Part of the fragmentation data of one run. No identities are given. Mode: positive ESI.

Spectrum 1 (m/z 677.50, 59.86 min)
193.144 (58)
215.164 (70)
225.043 (101)
227.201 (73)
231.158 (60)
233.175 (999)
234.178 (129)
247.205 (87)
251.185 (146)
291.217 (211)
299.061 (110)
307.263 (144)
309.227 (136)
313.273 (59)
349.259 (101)
355.070 (62)
367.269 (145)
389.250 (119)
425.310 (116)
447.292 (183)
505.334 (203)
509.283 (63)
563.378 (193)
564.380 (68)
565.344 (196)
566.347 (95)
621.417 (231)
622.422 (63)

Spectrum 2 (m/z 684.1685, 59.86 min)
149.132 (92)
151.148 (107)
157.122 (143)
163.148 (95)
165.164 (119)
175.133 (344)
177.164 (574)
178.167 (76)
179.179 (106)
189.164 (220)
191.179 (87)
205.195 (155)
233.174 (167)
259.242 (821)
260.245 (172)
261.257 (357)
359.028 (85)
361.273 (289)
363.289 (999)
364.292 (220)
365.302 (80)
555.396 (275)
556.399 (119)
611.460 (73)
621.418 (73)
649.518 (154)
650.521 (86)
679.459 (77)

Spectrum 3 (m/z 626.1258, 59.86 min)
133.086 (42)
135.117 (23)
149.023 (66)
157.122 (211)
158.126 (21)
159.138 (48)
173.117 (29)
175.133 (503)
176.136 (49)
225.043 (22)
227.200 (999)
233.174 (209)
234.178 (26)
251.185 (33)
255.232 (78)
291.216 (39)
309.227 (30)
309.279 (62)
313.274 (42)
325.273 (25)
327.289 (52)
367.269 (32)
389.251 (57)
447.293 (74)
505.335 (75)
563.376 (69)
621.418 (81)
622.422 (28)

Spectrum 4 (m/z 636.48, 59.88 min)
133.086 (73)
137.107 (42)
149.023 (73)
157.122 (385)
158.126 (43)
159.138 (80)
173.117 (57)
175.133 (999)
176.136 (79)
215.164 (46)
233.175 (400)
234.178 (47)
251.186 (46)
283.263 (113)
291.217 (60)
309.226 (77)
310.310 (130)
311.291 (82)
327.077 (49)
367.268 (75)
389.251 (98)
425.312 (38)
447.291 (92)
453.215 (36)
505.335 (106)
509.285 (24)
563.377 (59)
621.417 (90)

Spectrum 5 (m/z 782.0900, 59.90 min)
173.117 (73)
175.133 (999)
176.137 (95)
184.073 (259)
225.042 (80)
227.200 (117)
233.175 (471)
234.178 (62)
251.184 (65)
291.217 (100)
299.061 (94)
307.263 (176)
309.227 (63)
331.209 (94)
367.269 (109)
389.251 (242)
429.281 (63)
447.292 (408)
505.334 (340)
506.337 (62)
563.376 (330)
564.379 (81)
621.419 (368)
622.421 (99)
679.460 (399)
680.465 (90)
737.502 (373)
738.512 (102)

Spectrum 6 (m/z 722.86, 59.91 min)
157.122 (416)
159.138 (94)
173.118 (71)
175.133 (999)
176.136 (92)
184.073 (387)
233.174 (474)
234.178 (71)
291.213 (96)
297.257 (110)
299.061 (68)
309.225 (81)
367.267 (84)
389.250 (94)
439.203 (64)
447.293 (119)
460.399 (959)
472.400 (372)
473.402 (79)
474.415 (149)
495.265 (251)
496.269 (60)
505.333 (134)
537.488 (84)
551.330 (82)
563.377 (128)
621.418 (146)
679.459 (160)

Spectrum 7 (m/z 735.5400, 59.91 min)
157.122 (80)
175.133 (228)
176.136 (21)
184.073 (999)
185.077 (62)
227.201 (52)
233.174 (104)
282.279 (23)
291.216 (23)
300.290 (52)
307.262 (24)
313.274 (35)
389.251 (22)
447.293 (29)
495.263 (23)
505.334 (33)
551.500 (26)
563.378 (30)
621.418 (32)
622.612 (39)
679.459 (37)

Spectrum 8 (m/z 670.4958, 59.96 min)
149.132 (111)
151.148 (141)
157.122 (148)
163.148 (82)
165.164 (153)
175.133 (413)
177.164 (235)
179.180 (189)
191.179 (140)
205.195 (131)
225.043 (85)
227.200 (999)
233.175 (178)
259.242 (237)
260.245 (163)
261.258 (298)
262.261 (118)
285.009 (169)
299.061 (176)
355.069 (158)
359.027 (90)
363.289 (683)
364.293 (484)
365.302 (212)
541.380 (95)
556.399 (172)
557.408 (83)
651.534 (88)

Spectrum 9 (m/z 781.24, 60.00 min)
168.078 (51)
173.117 (57)
175.133 (999)
176.136 (112)
184.073 (318)
225.042 (78)
227.200 (149)
233.174 (485)
234.178 (71)
251.184 (78)
255.231 (57)
285.009 (51)
291.216 (116)
299.061 (99)
307.262 (127)
309.228 (75)
367.269 (69)
389.250 (99)
447.292 (185)
505.335 (175)
506.335 (62)
563.375 (169)
621.417 (210)
622.418 (83)
679.461 (220)
680.463 (91)
737.500 (226)
738.505 (82)

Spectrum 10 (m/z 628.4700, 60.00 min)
133.086 (23)
149.023 (38)
157.122 (104)
175.133 (224)
176.136 (31)
225.043 (25)
227.200 (999)
228.204 (150)
233.175 (90)
255.232 (41)
256.235 (30)
309.279 (34)
310.282 (29)
313.274 (30)
389.250 (22)
447.293 (36)
505.333 (29)
563.375 (35)
621.418 (26)

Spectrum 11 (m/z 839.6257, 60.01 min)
116.079 (35)
117.091 (999)
118.095 (86)
133.086 (87)
135.117 (37)
149.023 (35)
157.122 (328)
159.138 (36)
175.133 (631)
176.137 (76)
184.074 (80)
225.043 (37)
227.200 (104)
233.175 (219)
291.216 (35)
299.062 (38)
307.264 (42)
363.289 (33)
447.292 (81)
505.333 (64)
563.377 (37)
621.417 (87)
679.459 (73)
689.509 (305)
690.511 (161)
691.526 (38)
737.500 (96)
795.542 (80)

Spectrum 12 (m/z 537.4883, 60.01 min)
55.055 (51)
57.034 (155)
57.071 (240)
59.050 (999)
67.055 (70)
69.071 (179)
71.086 (221)
73.047 (51)
79.065 (35)
81.071 (184)
83.086 (136)
85.102 (133)
87.045 (163)
89.060 (36)
91.058 (50)
95.086 (236)
97.065 (39)
97.102 (105)
99.081 (74)
109.102 (135)
111.117 (51)
115.076 (73)
117.091 (111)
121.101 (35)
123.117 (52)
135.117 (38)
167.055 (36)
299.061 (88)

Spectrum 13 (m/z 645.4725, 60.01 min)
135.117 (72)
157.122 (405)
159.138 (83)
173.117 (65)
175.133 (999)
176.137 (118)
225.043 (110)
227.201 (103)
233.175 (428)
234.178 (67)
251.184 (67)
255.232 (63)
256.234 (54)
259.242 (59)
291.216 (80)
299.062 (130)
309.226 (68)
313.273 (103)
331.208 (62)
389.250 (101)
441.290 (93)
447.293 (209)
505.334 (200)
506.336 (69)
563.378 (211)
564.377 (63)
621.420 (236)
622.423 (89)

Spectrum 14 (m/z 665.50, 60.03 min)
149.132 (81)
157.122 (99)
163.148 (57)
175.133 (270)
177.164 (327)
189.164 (134)
223.063 (82)
225.043 (191)
233.175 (108)
259.242 (621)
261.258 (143)
299.062 (118)
359.028 (99)
361.274 (131)
363.289 (999)
383.141 (65)
391.284 (61)
439.203 (255)
440.206 (95)
443.271 (61)
495.266 (606)
496.269 (286)
499.335 (92)
551.327 (101)
552.331 (60)
555.396 (466)
611.456 (95)
649.518 (217)

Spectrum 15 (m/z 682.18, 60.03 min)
149.045 (379)
157.122 (144)
167.055 (324)
175.133 (386)
177.164 (390)
189.164 (161)
221.084 (248)
225.043 (999)
226.043 (219)
227.022 (145)
233.174 (190)
239.095 (953)
240.095 (206)
259.242 (619)
261.257 (177)
299.061 (588)
300.062 (207)
361.274 (172)
363.289 (642)
439.203 (179)
495.265 (889)
496.268 (353)
551.329 (374)
552.332 (182)
555.396 (272)
611.457 (110)
649.519 (210)
679.461 (150)

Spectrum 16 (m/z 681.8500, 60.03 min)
149.045 (364)
157.122 (131)
167.055 (376)
175.133 (371)
221.084 (245)
225.043 (992)
226.043 (187)
227.022 (144)
227.041 (89)
233.175 (170)
239.095 (999)
240.095 (214)
241.092 (96)
259.242 (104)
299.061 (680)
300.062 (186)
301.059 (118)
363.289 (90)
439.203 (217)
495.266 (989)
496.269 (386)
497.272 (77)
505.334 (79)
551.328 (397)
552.332 (220)
563.376 (78)
607.392 (80)
679.459 (291)

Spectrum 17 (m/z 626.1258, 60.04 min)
133.086 (30)
149.023 (45)
157.122 (167)
159.138 (34)
175.133 (380)
176.136 (33)
227.200 (999)
233.174 (117)
255.232 (339)
256.235 (74)
309.224 (29)
309.278 (317)
310.282 (88)
313.273 (50)
325.273 (28)
367.267 (27)
389.250 (61)
447.293 (51)
505.336 (55)
563.381 (61)
621.415 (60)

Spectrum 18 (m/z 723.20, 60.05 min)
157.122 (353)
159.138 (95)
175.133 (999)
176.136 (95)
184.073 (459)
225.042 (65)
233.175 (425)
234.178 (61)
291.213 (84)
299.061 (89)
309.227 (66)
367.268 (75)
389.251 (69)
447.292 (106)
460.399 (447)
461.401 (85)
472.399 (408)
473.404 (101)
474.418 (104)
486.415 (107)
495.267 (188)
496.268 (59)
505.336 (102)
537.489 (60)
563.379 (113)
621.418 (134)
679.459 (137)
680.465 (58)

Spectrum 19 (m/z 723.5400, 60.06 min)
157.122 (411)
159.138 (111)
175.133 (999)
176.136 (134)
184.073 (257)
225.043 (100)
233.175 (482)
291.213 (98)
299.061 (108)
307.264 (66)
309.226 (82)
331.209 (66)
367.269 (77)
389.251 (146)
447.293 (226)
460.399 (520)
461.402 (87)
472.400 (514)
473.402 (122)
474.417 (116)
486.416 (132)
495.264 (145)
496.269 (61)
505.334 (219)
563.376 (211)
621.418 (200)
679.462 (226)
721.477 (64)

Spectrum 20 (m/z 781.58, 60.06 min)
175.133 (999)
176.136 (115)
184.073 (155)
215.164 (51)
225.042 (64)
227.200 (129)
233.175 (502)
234.178 (66)
251.184 (76)
291.216 (99)
299.062 (90)
307.264 (132)
309.227 (74)
359.026 (54)
367.267 (81)
371.239 (50)
389.250 (151)
447.292 (267)
505.333 (246)
563.377 (229)
564.377 (57)
621.417 (260)
622.419 (63)
679.461 (296)
680.459 (68)
689.511 (69)
737.502 (256)
738.506 (60)

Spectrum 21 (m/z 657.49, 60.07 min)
157.122 (301)
175.133 (828)
223.063 (461)
224.064 (98)
225.043 (999)
226.043 (176)
227.022 (182)
227.201 (276)
233.175 (331)
268.978 (100)
285.009 (476)
286.010 (105)
287.007 (101)
294.278 (361)
295.283 (233)
299.061 (869)
300.062 (215)
301.059 (116)
313.273 (258)
355.069 (337)
356.069 (150)
359.028 (305)
360.027 (125)
505.333 (98)
543.395 (273)
544.400 (139)
549.487 (113)
563.502 (128)

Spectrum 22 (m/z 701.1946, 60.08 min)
149.045 (300)
157.122 (267)
167.055 (413)
168.056 (91)
175.133 (637)
221.084 (243)
222.085 (97)
225.043 (937)
226.043 (377)
227.021 (139)
227.040 (238)
227.200 (157)
233.174 (305)
239.095 (999)
240.095 (448)
241.092 (302)
299.061 (616)
300.062 (371)
301.059 (301)
447.293 (119)
460.400 (230)
461.404 (260)
505.334 (117)
563.376 (130)
621.418 (127)
679.460 (127)
699.476 (125)
699.633 (170)

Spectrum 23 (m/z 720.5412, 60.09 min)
157.122 (215)
159.138 (65)
161.096 (36)
168.078 (43)
175.133 (589)
176.136 (54)
184.073 (999)
185.077 (57)
225.043 (51)
233.175 (316)
251.185 (37)
255.232 (39)
291.214 (66)
299.061 (57)
307.262 (46)
311.163 (81)
331.209 (38)
389.251 (96)
447.293 (147)
472.400 (65)
505.334 (155)
506.338 (44)
563.377 (168)
564.379 (42)
621.418 (169)
622.420 (50)
679.460 (186)
680.462 (61)

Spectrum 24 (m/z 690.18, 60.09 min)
157.122 (355)
159.138 (79)
173.117 (52)
175.133 (999)
176.136 (95)
225.042 (74)
227.200 (108)
233.174 (448)
234.178 (70)
251.185 (60)
261.257 (54)
283.262 (69)
291.215 (96)
299.061 (68)
307.263 (70)
309.226 (55)
313.273 (59)
363.289 (124)
364.292 (85)
367.268 (56)
389.250 (78)
447.294 (99)
505.333 (93)
509.284 (54)
558.417 (67)
563.376 (125)
621.418 (101)
679.460 (119)

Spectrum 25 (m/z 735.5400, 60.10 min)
157.122 (117)
159.138 (32)
168.078 (37)
173.117 (24)
175.133 (287)
176.136 (31)
184.073 (999)
185.077 (78)
225.043 (41)
227.200 (45)
233.174 (131)
291.216 (36)
299.062 (39)
300.288 (48)
307.262 (28)
309.225 (27)
313.273 (38)
389.249 (23)
447.291 (33)
505.334 (34)
549.486 (27)
551.502 (28)
563.374 (32)
621.419 (41)
622.611 (44)
679.455 (44)

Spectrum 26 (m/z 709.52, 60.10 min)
157.122 (174)
159.138 (40)
173.117 (28)
175.133 (452)
176.136 (46)
177.164 (28)
184.073 (36)
225.043 (49)
227.200 (95)
233.174 (218)
234.178 (24)
251.184 (26)
291.216 (52)
299.061 (37)
307.263 (45)
309.227 (27)
367.268 (25)
447.291 (32)
460.399 (999)
461.403 (226)
472.399 (94)
474.416 (102)
475.419 (28)
486.418 (44)
505.334 (30)
563.376 (29)
621.418 (35)
679.461 (40)

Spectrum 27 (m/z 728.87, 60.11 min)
157.122 (104)
168.078 (120)
175.133 (266)
176.136 (28)
184.073 (29)
225.042 (44)
225.091 (31)
233.175 (136)
236.149 (43)
251.107 (39)
299.061 (49)
307.263 (42)
363.289 (28)
389.250 (51)
447.292 (56)
474.415 (999)
475.419 (468)
476.421 (105)
502.410 (33)
505.334 (62)
506.337 (31)
563.376 (53)
564.378 (29)
597.441 (28)
621.418 (58)
622.423 (34)
679.460 (64)
726.660 (399)

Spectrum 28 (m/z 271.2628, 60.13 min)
55.055 (181)
57.071 (999)
59.050 (123)
67.055 (123)
69.071 (442)
71.086 (817)
81.070 (241)
83.086 (465)
85.102 (450)
87.045 (88)
89.060 (307)
93.070 (213)
95.086 (329)
96.081 (114)
97.065 (98)
97.102 (218)
101.097 (83)
103.076 (258)
107.086 (185)
109.102 (233)
117.091 (96)
121.065 (416)
121.101 (155)
123.117 (101)
135.117 (125)
149.132 (94)
163.148 (90)
187.928 (95)

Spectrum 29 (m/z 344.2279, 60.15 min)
57.071 (38)
69.071 (22)
71.086 (33)
74.061 (21)
81.070 (21)
83.086 (22)
87.045 (49)
89.060 (999)
90.064 (43)
95.086 (22)
96.081 (26)
98.985 (536)
116.144 (50)
130.159 (48)
133.086 (377)
134.089 (26)
174.992 (70)
177.112 (41)

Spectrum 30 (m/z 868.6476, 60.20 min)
121.101 (42)
133.086 (208)
135.117 (54)
147.117 (46)
149.023 (55)
157.122 (472)
159.138 (59)
175.133 (999)
176.136 (78)
191.143 (44)
225.042 (143)
233.175 (387)
251.186 (46)
255.232 (52)
285.009 (49)
291.218 (46)
299.061 (205)
307.263 (132)
363.288 (70)
367.268 (53)
447.291 (71)
505.335 (65)
563.375 (147)
621.418 (48)
649.519 (54)
679.459 (132)
737.503 (155)
795.541 (71)

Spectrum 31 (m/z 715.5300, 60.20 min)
157.122 (374)
159.138 (98)
173.117 (65)
175.133 (999)
176.137 (89)
225.043 (98)
227.200 (796)
228.204 (88)
233.174 (495)
234.178 (62)
251.185 (66)
285.009 (87)
291.216 (120)
299.061 (115)
307.262 (88)
367.268 (91)
389.251 (114)
447.292 (117)
461.405 (75)
474.416 (332)
475.419 (413)
476.419 (70)
505.336 (107)
563.374 (119)
621.417 (121)
679.463 (89)
680.465 (72)
713.645 (302)

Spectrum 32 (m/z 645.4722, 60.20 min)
135.117 (52)
137.132 (81)
157.122 (463)
159.138 (81)
175.133 (999)
176.137 (162)
177.164 (39)
189.163 (43)
227.200 (103)
233.174 (403)
251.185 (46)
283.263 (48)
291.216 (95)
307.110 (87)
309.225 (48)
313.273 (455)
314.276 (129)
363.171 (104)
367.268 (37)
389.250 (146)
447.293 (217)
448.295 (38)
505.332 (252)
515.362 (112)
551.501 (44)
563.371 (183)
621.416 (183)
622.422 (36)

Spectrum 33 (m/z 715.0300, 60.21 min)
157.122 (424)
159.138 (79)
175.133 (999)
176.136 (89)
225.043 (59)
227.200 (691)
233.174 (469)
234.178 (66)
251.185 (60)
291.217 (105)
299.061 (64)
307.263 (64)
309.226 (59)
363.289 (68)
367.268 (75)
389.250 (56)
447.292 (115)
460.401 (143)
461.403 (136)
462.404 (89)
474.416 (767)
475.418 (427)
476.423 (69)
505.336 (109)
563.376 (101)
621.416 (104)
679.455 (122)
712.643 (365)

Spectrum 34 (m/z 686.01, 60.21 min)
149.132 (116)
151.148 (110)
157.122 (110)
163.148 (93)
165.164 (131)
175.133 (270)
177.164 (570)
178.167 (107)
179.180 (124)
189.164 (236)
191.179 (99)
205.195 (187)
233.174 (109)
259.242 (740)
260.245 (177)
261.257 (404)
262.260 (83)
361.273 (194)
362.276 (66)
363.289 (999)
364.292 (270)
555.396 (213)
556.399 (95)
557.411 (370)
558.414 (160)
613.474 (76)
649.518 (162)
650.522 (112)

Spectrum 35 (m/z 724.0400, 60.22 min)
157.122 (446)
159.138 (90)
175.133 (999)
176.136 (102)
184.073 (186)
225.042 (86)
233.174 (432)
251.185 (75)
291.214 (87)
299.061 (107)
307.262 (104)
309.226 (77)
331.208 (83)
367.267 (99)
389.250 (232)
447.292 (290)
460.400 (90)
472.400 (332)
473.402 (94)
474.415 (658)
486.416 (262)
487.418 (97)
495.265 (141)
505.334 (287)
563.376 (257)
621.418 (299)
679.461 (283)
680.467 (77)

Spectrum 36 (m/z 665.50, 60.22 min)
149.132 (70)
151.148 (50)
157.122 (126)
163.148 (54)
175.133 (261)
177.164 (366)
189.164 (145)
191.179 (50)
205.195 (70)
225.043 (80)
233.174 (120)
259.242 (673)
261.257 (141)
299.061 (51)
359.028 (119)
361.273 (130)
363.289 (999)
391.284 (67)
439.203 (158)
440.206 (66)
495.265 (345)
496.268 (170)
499.334 (94)
505.335 (54)
551.327 (69)
555.396 (363)
621.417 (53)
649.518 (213)

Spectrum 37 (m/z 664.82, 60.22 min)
157.122 (260)
159.138 (58)
175.133 (612)
176.136 (59)
177.164 (59)
223.063 (51)
225.043 (140)
227.200 (47)
233.174 (249)
259.241 (93)
285.008 (65)
291.215 (48)
299.060 (96)
359.028 (175)
363.289 (151)
383.140 (88)
439.203 (410)
440.206 (144)
447.291 (60)
495.265 (999)
496.269 (403)
497.273 (73)
505.335 (67)
551.329 (201)
552.333 (91)
555.395 (56)
563.375 (61)
621.423 (71)

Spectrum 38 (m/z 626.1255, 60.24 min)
133.086 (29)
135.117 (49)
149.023 (85)
157.122 (266)
159.138 (55)
175.133 (665)
176.136 (68)
227.200 (999)
233.175 (236)
251.185 (29)
255.232 (50)
291.216 (30)
309.227 (46)
309.278 (64)
313.274 (92)
325.273 (72)
327.289 (71)
339.287 (48)
367.269 (29)
389.249 (63)
447.290 (90)
459.300 (52)
505.336 (77)
515.366 (156)
516.367 (47)
563.376 (81)
563.501 (55)
621.419 (87)

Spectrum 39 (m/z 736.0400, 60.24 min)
157.122 (154)
159.138 (37)
175.133 (415)
176.136 (40)
184.073 (999)
185.077 (71)
215.163 (25)
225.042 (31)
227.200 (57)
233.174 (216)
234.178 (25)
251.184 (29)
255.232 (28)
291.216 (44)
299.060 (34)
300.288 (28)
307.262 (63)
309.228 (25)
367.267 (23)
447.293 (46)
472.400 (59)
474.415 (35)
491.400 (30)
505.333 (46)
563.379 (46)
621.420 (61)
622.418 (23)
679.460 (44)

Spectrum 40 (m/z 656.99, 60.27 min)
157.122 (289)
159.138 (64)
175.133 (678)
176.136 (73)
223.063 (65)
225.043 (122)
227.200 (235)
233.174 (319)
234.178 (47)
251.184 (55)
276.268 (103)
285.009 (53)
291.216 (70)
294.279 (999)
295.282 (350)
296.285 (46)
299.061 (110)
309.227 (51)
313.273 (356)
367.268 (51)
389.250 (47)
447.292 (74)
487.332 (81)
505.334 (79)
543.396 (220)
544.399 (109)
563.375 (81)
621.418 (77)

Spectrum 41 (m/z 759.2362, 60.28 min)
157.122 (143)
168.078 (37)
175.133 (406)
176.136 (37)
184.073 (999)
185.077 (41)
225.043 (43)
227.200 (137)
233.175 (208)
255.232 (132)
283.263 (343)
284.266 (57)
285.009 (37)
291.217 (55)
299.062 (125)
307.263 (46)
311.294 (132)
359.028 (79)
363.290 (38)
389.251 (44)
447.292 (56)
505.334 (62)
563.376 (71)
578.588 (57)
621.418 (82)
679.460 (78)
737.502 (84)
757.515 (80)

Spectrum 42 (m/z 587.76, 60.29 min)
123.117 (122)
137.132 (78)
151.148 (60)
157.122 (108)
161.132 (49)
165.164 (40)
175.133 (236)
175.148 (34)
221.227 (31)
227.200 (66)
228.204 (58)
233.175 (97)
241.195 (37)
257.247 (40)
259.205 (41)
299.258 (147)
300.262 (48)
313.273 (999)
314.277 (263)
315.280 (42)
327.289 (120)
447.292 (38)
505.334 (33)
550.491 (42)
551.503 (692)
552.506 (351)
553.510 (83)
563.375 (35)

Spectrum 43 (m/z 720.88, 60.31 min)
157.122 (246)
159.138 (61)
168.079 (39)
173.118 (40)
175.133 (615)
176.136 (65)
184.073 (999)
185.077 (64)
233.174 (324)
234.178 (55)
251.186 (39)
291.214 (80)
299.062 (32)
307.262 (47)
309.227 (42)
313.274 (30)
367.268 (41)
389.251 (77)
425.311 (31)
447.292 (107)
472.398 (53)
505.334 (89)
563.376 (118)
564.381 (33)
621.418 (94)
622.421 (38)
679.459 (128)
680.468 (36)

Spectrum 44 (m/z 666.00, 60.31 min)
149.132 (88)
151.148 (39)
163.147 (37)
165.164 (69)
175.133 (73)
177.164 (372)
179.179 (38)
189.164 (168)
205.195 (85)
239.094 (35)
257.227 (31)
259.242 (649)
261.257 (175)
285.008 (61)
299.061 (38)
355.070 (38)
359.029 (223)
360.028 (28)
361.273 (154)
363.289 (999)
364.292 (82)
391.282 (78)
439.201 (69)
495.267 (230)
496.268 (117)
555.396 (203)
611.460 (28)
649.518 (164)

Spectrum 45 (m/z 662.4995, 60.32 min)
157.122 (133)
159.138 (35)
173.117 (21)
175.133 (312)
176.136 (28)
233.174 (148)
251.184 (23)
291.216 (35)
313.273 (49)
314.276 (26)
327.076 (25)
363.171 (32)
383.140 (84)
389.251 (44)
439.203 (359)
440.206 (79)
447.292 (69)
455.272 (50)
495.265 (999)
496.269 (342)
505.334 (62)
551.328 (182)
552.332 (73)
563.377 (58)
607.392 (26)
621.421 (59)

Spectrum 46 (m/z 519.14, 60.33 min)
117.091 (31)
130.159 (561)
131.162 (35)
133.086 (104)
149.045 (185)
167.055 (249)
168.056 (32)
177.112 (21)
223.063 (50)
225.042 (84)
239.094 (81)
281.050 (79)
283.029 (36)
299.061 (999)
300.062 (262)
301.059 (141)
344.976 (245)
345.976 (68)
346.975 (41)
359.028 (105)
360.029 (37)
361.025 (22)
415.036 (31)

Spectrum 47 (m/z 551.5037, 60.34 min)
55.055 (41)
57.034 (163)
57.071 (168)
59.050 (999)
60.053 (41)
67.055 (88)
69.071 (166)
71.086 (164)
81.070 (338)
83.086 (139)
85.102 (85)
87.045 (174)
93.070 (66)
95.086 (335)
97.102 (92)
99.081 (72)
107.086 (86)
109.102 (210)
115.076 (85)
117.091 (139)
121.101 (107)
123.117 (105)
133.101 (38)
135.117 (72)
137.132 (44)
147.117 (37)
149.132 (72)
163.148 (42)

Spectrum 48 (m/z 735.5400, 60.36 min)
157.122 (165)
159.138 (35)
168.078 (27)
173.117 (30)
175.133 (423)
176.136 (47)
184.073 (999)
185.077 (73)
227.200 (68)
233.174 (222)
234.178 (29)
255.232 (34)
291.216 (48)
299.061 (36)
307.263 (43)
309.227 (29)
313.273 (103)
367.270 (29)
389.249 (28)
447.293 (44)
472.401 (33)
495.265 (31)
505.334 (47)
551.504 (107)
552.503 (30)
563.377 (52)
621.417 (53)
679.459 (54)

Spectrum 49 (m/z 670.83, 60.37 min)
149.132 (148)
151.148 (260)
157.122 (185)
163.148 (113)
165.164 (252)
175.133 (504)
177.164 (243)
179.180 (184)
191.179 (143)
205.195 (327)
227.200 (811)
233.174 (207)
259.241 (119)
260.245 (134)
261.257 (656)
262.261 (196)
363.289 (999)
364.292 (485)
365.297 (110)
501.348 (209)
502.353 (90)
556.397 (79)
557.410 (622)
558.414 (307)
559.419 (75)
613.474 (100)
651.534 (216)
652.537 (143)

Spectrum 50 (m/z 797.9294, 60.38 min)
167.034 (227)
175.133 (999)
176.136 (108)
184.073 (924)
223.063 (416)
225.043 (454)
225.089 (67)
227.022 (88)
227.200 (138)
233.174 (528)
234.177 (68)
239.094 (117)
285.009 (91)
291.216 (120)
299.061 (155)
307.263 (127)
309.228 (76)
359.029 (88)
389.250 (128)
447.291 (175)
505.335 (218)
563.376 (205)
621.418 (245)
679.459 (252)
680.464 (79)
737.502 (259)
738.506 (96)
795.543 (750)

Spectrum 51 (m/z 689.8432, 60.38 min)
157.122 (375)
159.138 (90)
173.117 (56)
175.133 (999)
176.136 (102)
227.200 (125)
233.175 (495)
234.178 (76)
251.185 (54)
261.257 (92)
262.261 (83)
291.215 (119)
307.263 (66)
309.227 (63)
313.273 (60)
363.289 (141)
364.292 (122)
365.298 (49)
367.268 (56)
389.250 (86)
447.293 (107)
495.265 (96)
505.334 (112)
558.415 (76)
563.377 (107)
621.418 (111)
679.460 (121)
680.464 (55)

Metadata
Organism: Theonella swinhoei
MS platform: Q Exactive
Preparation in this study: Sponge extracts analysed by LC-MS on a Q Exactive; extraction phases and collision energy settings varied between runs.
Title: Theonella swinhoei (white chemotype)
